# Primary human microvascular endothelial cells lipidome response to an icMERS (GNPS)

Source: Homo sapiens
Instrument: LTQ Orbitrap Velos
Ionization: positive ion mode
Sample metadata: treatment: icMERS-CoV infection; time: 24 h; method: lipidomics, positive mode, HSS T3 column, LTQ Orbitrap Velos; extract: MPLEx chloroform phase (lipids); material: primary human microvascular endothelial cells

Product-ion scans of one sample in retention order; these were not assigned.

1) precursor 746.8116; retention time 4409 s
strong (>30%): 729.808 728.792
medium (5-30%): 711.820 605.625 340.279 710.743 184.034
weak (<5%): 284.256 478.472 338.360 477.548 715.888 716.849 717.871 326.286 648.672 686.687 422.375

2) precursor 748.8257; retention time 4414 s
strong (>30%): 731.806 356.414 730.948
medium (5-30%): 426.439 713.843
weak (<5%): 730.206 282.255 364.309 328.317 712.947 184.159 384.385 690.780 342.348 714.878 370.410 688.831

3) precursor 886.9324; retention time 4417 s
strong (>30%): 870.019 869.019
medium (5-30%): 831.075 852.100 851.068
weak (<5%): 743.987 834.054 855.101 827.078 829.092 618.847 813.078 602.786

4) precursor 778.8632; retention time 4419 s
strong (>30%): 761.912
medium (5-30%): 761.033 356.432 372.398 371.394 759.833
weak (<5%): 370.426 743.792 392.296

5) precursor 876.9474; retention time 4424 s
strong (>30%): 577.598 842.046 859.992 603.609
medium (5-30%): 859.241 823.989 575.590 605.625 841.283 576.958
weak (<5%): 549.488 579.627 858.264 631.747 578.528 816.069 803.063 813.904

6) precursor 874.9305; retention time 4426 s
strong (>30%): 839.884
medium (5-30%): 857.934 821.925 857.021
weak (<5%): 575.528 601.542 800.926 603.577 577.554 856.290 781.911

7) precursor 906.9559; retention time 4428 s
strong (>30%): 605.598 607.617
medium (5-30%): 633.653 579.603 889.016 890.006 606.589 577.654 872.046 604.681 635.752 842.042 854.064
weak (<5%): 551.569 578.637 661.775 799.905 818.980 871.067 887.996 824.033 663.795

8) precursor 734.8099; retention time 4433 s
strong (>30%): 184.073
medium (5-30%): 356.388 734.814 354.372 338.378
weak (<5%): 97.101 111.117 688.769 125.000 592.632 580.610

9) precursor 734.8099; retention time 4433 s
strong (>30%): 717.818
medium (5-30%): 356.382 716.905 184.063
weak (<5%): 688.898 496.571 580.718 610.781 338.341 379.395

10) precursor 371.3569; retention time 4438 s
strong (>30%): 371.358
weak (<5%): 148.120 216.183 147.117 162.136 136.120 286.311 261.248 135.117 244.215 176.152 260.246 95.086 150.136 161.133 245.218 287.314 275.264 202.167 109.101 289.280 123.117 164.151 259.230 288.277 204.182 149.132 217.185 190.169 124.120 274.259 163.139 122.104 218.199 110.104 175.149

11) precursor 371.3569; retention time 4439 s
strong (>30%): 244.233 245.240 260.281 258.310 162.159 259.283 274.296 216.238 289.303 234.255 204.219 288.304 135.104 190.178 275.278 136.155 243.258 203.193 176.206 161.159 147.128 230.240 149.150
medium (5-30%): 217.170 220.234 205.207 287.302 163.134 175.178 150.144 235.230 233.263 231.274 218.218 215.204 286.304

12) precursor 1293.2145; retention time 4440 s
strong (>30%): 1276.422 1041.916 666.713
medium (5-30%): 1042.892 1258.516 1259.534 1234.399 1061.001 1040.000 694.673 1082.884 1060.214 680.709 1236.743 667.909 711.391 1267.343 1230.711 1073.732 1081.871 1080.204 692.634 734.850 1248.062 665.713 1134.171 1146.455 695.701 788.120 681.777 1108.134 639.629 1136.704 1109.989 1214.596 772.222

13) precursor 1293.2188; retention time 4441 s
strong (>30%): 1275.399
medium (5-30%): 666.648 1257.487 1041.950 680.703 1233.230 1261.047 638.707 694.536 682.605 708.702 1276.375 1224.089 715.995 363.385 1107.415 639.954 653.098 1234.458 1251.374 1082.144 1230.096 1138.445 1052.999 681.675 664.721
weak (<5%): 446.468 815.398 1235.430 789.740 562.429 923.048 1277.537 692.713 599.685 1064.931

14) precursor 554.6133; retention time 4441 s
strong (>30%): 357.392 554.615 358.395
medium (5-30%): 356.389 297.335 535.601 296.332 536.605 283.318 339.383
weak (<5%): 298.339 340.385 300.329 522.582 282.316

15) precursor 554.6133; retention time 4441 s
strong (>30%): 358.411

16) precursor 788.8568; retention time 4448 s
strong (>30%): 771.856 770.907
medium (5-30%): 184.005 753.898 753.265 770.070
weak (<5%): 284.274 757.859 759.931 603.509 520.611 758.998 690.923 519.661 340.376 728.433 518.659

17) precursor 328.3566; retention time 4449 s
strong (>30%): 310.321

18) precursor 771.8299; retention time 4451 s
strong (>30%): 753.866
medium (5-30%): 744.969 474.476 715.817 687.716 645.709 519.604 505.524 475.507 673.839 589.695 631.708 449.344 617.660 603.712 561.670 547.544 533.588 435.493 477.490 421.459 701.781 491.558 365.387 575.628 379.450 753.020 337.395 463.493 407.459 351.372 309.350 659.803 295.181
weak (<5%): 207.206 742.953

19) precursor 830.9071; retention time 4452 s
strong (>30%): 813.043 814.006 732.910 795.991
medium (5-30%): 772.968 795.018 184.103 788.924 494.713 746.934 774.997 812.372 799.001 704.943 193.240 550.707 797.028 592.864
weak (<5%): 562.669 771.024 578.832 690.945 574.771 689.936 522.739 606.729 803.030 536.672 520.622 772.348 620.764 368.418 785.079 801.003 577.713 756.914

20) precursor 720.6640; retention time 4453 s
strong (>30%): 369.308 703.821 702.985 664.759 662.749
medium (5-30%): 184.110 674.846 608.656 300.374 702.032 660.858 646.887 632.752 594.715
weak (<5%): 566.738 688.841 590.793 685.835 663.646 492.552 665.864 686.873 482.689 592.823 380.440 323.370 580.578 520.696 578.832 370.374 672.840 408.379 647.699

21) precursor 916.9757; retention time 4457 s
strong (>30%): 882.050
medium (5-30%): 900.033 899.082 864.027 881.186
weak (<5%): 843.049 898.074 592.736 824.080

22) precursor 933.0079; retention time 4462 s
strong (>30%): 916.073 898.023 915.151
medium (5-30%): 880.091 633.666 605.680 631.745 577.561 659.567 914.113
weak (<5%): 632.670 857.217 870.096 603.594 858.167 687.676 872.114 661.790 878.005 647.726 635.800 604.792 877.019 579.683 879.444

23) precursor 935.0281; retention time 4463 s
strong (>30%): 917.110
medium (5-30%): 899.144 900.052 918.060 916.199
weak (<5%): 661.745 879.915 633.722 635.677

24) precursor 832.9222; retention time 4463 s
strong (>30%): 832.920
medium (5-30%): 576.644 814.910 520.581 590.659 184.073
weak (<5%): 815.913 548.613 577.647 534.597 296.331 562.629 282.316 352.394 591.663 521.584 580.639 506.564 524.575 594.655 604.675 618.690 338.379 479.482 300.325

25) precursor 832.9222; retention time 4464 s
strong (>30%): 815.970 814.988
medium (5-30%): 576.692 520.627 590.831 342.341 184.048
weak (<5%): 797.977

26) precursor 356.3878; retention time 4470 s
strong (>30%): 339.410 300.315
medium (5-30%): 328.332
weak (<5%): 268.052 267.047 271.020

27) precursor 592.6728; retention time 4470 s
strong (>30%): 592.676
weak (<5%): 284.332 340.395

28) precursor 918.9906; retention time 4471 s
strong (>30%): 918.995
medium (5-30%): 323.331 324.334 267.268
weak (<5%): 268.272 109.101 325.336 844.946 596.661 900.994 670.501 364.430 658.384 458.183 473.479 383.026 227.186 330.054 318.323 773.591

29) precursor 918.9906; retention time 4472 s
strong (>30%): 884.033 902.057
medium (5-30%): 866.083 900.987
weak (<5%): 594.777 595.761 651.847 645.706 619.699 324.404 845.118 647.881 267.279

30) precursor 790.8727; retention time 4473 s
strong (>30%): 773.861 772.962
medium (5-30%): 605.539 592.836 356.389 552.597
weak (<5%): 300.319 771.919 534.607 745.012 426.501 535.634

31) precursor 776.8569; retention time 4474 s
strong (>30%): 759.850
medium (5-30%): 758.942 300.332 356.394 272.274
weak (<5%): 296.369 730.917

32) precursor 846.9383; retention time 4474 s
strong (>30%): 846.938
medium (5-30%): 590.661 534.599 591.665 828.929
weak (<5%): 829.931 535.601 594.656 592.668 562.630 830.936 576.646 296.332 538.592

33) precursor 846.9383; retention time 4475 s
strong (>30%): 829.111 591.075
medium (5-30%): 535.050 830.121 590.445
weak (<5%): 563.066 594.843 534.260 576.996

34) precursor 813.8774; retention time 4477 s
strong (>30%): 795.958
medium (5-30%): 729.946 561.603 757.911 715.881 687.828 701.858 659.765 631.809 603.653 589.676 673.810 786.967 505.522 743.898 617.751 533.653 547.634 519.662 645.838 558.628 575.620 421.452 393.464 184.019 449.406 755.894 435.494 559.707 794.939 739.872
weak (<5%): 379.462 407.445 711.889 545.673 796.910

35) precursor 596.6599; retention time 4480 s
strong (>30%): 358.406 356.425

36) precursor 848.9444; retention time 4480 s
strong (>30%): 848.943
medium (5-30%): 591.664 829.932 535.601 590.661 592.668
weak (<5%): 830.936 534.598 536.605 595.659 563.632 846.942 577.649

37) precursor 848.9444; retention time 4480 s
strong (>30%): 830.231 591.994
medium (5-30%): 591.003 535.949 534.850
weak (<5%): 563.947

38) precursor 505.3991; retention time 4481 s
strong (>30%): 109.100 377.318 95.085 177.098 118.020 148.013 128.057 403.292 103.091

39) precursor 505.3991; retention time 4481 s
strong (>30%): 487.532
medium (5-30%): 136.954 497.393 469.525 221.223 488.515 429.510 281.062 492.159 478.535 435.477 319.304 460.410 447.253 470.391 392.432 283.086 446.256 496.748 323.237 448.393 125.109
weak (<5%): 337.377 307.085 355.146 297.361 403.726 195.245 181.132 193.236 473.468 209.265 296.326 384.185 365.225 381.416

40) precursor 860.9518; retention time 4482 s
strong (>30%): 844.035 843.255
medium (5-30%): 370.404 842.233
weak (<5%): 197.169 825.993 225.250 239.253 183.214 576.777 169.213
